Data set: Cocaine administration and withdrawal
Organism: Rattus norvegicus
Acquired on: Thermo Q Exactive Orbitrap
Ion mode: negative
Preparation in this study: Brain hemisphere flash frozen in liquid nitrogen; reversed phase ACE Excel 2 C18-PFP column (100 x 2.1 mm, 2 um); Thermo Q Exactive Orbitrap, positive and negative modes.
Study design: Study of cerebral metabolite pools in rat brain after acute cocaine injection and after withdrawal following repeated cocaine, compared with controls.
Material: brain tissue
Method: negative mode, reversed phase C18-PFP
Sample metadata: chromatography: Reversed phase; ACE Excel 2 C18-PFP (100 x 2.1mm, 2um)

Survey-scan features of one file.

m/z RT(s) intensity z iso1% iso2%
361.2 340 1.0e4 - - -
407.1 340 1.0e4 - - -
412.2 340 9.5e3 - - -
610.2 340 8.8e3 - - -
677.6 340 8.2e3 - - -
745.7 340 7.8e3 - - -
488.4 340 6.9e3 - - -
750.4 340 6.8e3 - - -
451.5 340 6.7e3 - - -
893.1 340 6.5e3 - - -
582.5 340 6.5e3 - - -
858.6 340 5.6e3 - - -
554.2 340 2.9e4 - - -
410.8 340 2.0e4 - - -
731.6 340 1.6e4 - - -
708.5 340 9.3e3 - - -
469.2 340 8.1e3 1 45 -
694.0 340 8.1e3 - - -
777.5 340 7.9e3 - - -
197.1 340 7.1e3 - - -
926.0 340 5.8e3 - - -
407.5 340 5.6e3 - - -
806.6 340 5.6e3 - - -
356.3 340 5.5e3 - - -
548.5 340 5.5e3 - - -
209.1 340 5.4e3 - - -
634.0 341 2.8e4 - - -
915.6 341 1.9e4 - - -
816.4 341 1.9e4 - - -
608.8 341 1.5e4 - - -
905.9 341 1.4e4 - - -
701.9 341 9.9e3 - - -
443.4 341 9.9e3 - - -
918.0 341 7.8e3 - - -
712.6 341 7.2e3 - - -
887.6 341 7.0e3 - - -
763.6 341 6.4e3 - - -
373.6 341 6.1e3 - - -
808.7 341 5.9e3 - - -
429.2 341 5.6e3 - - -
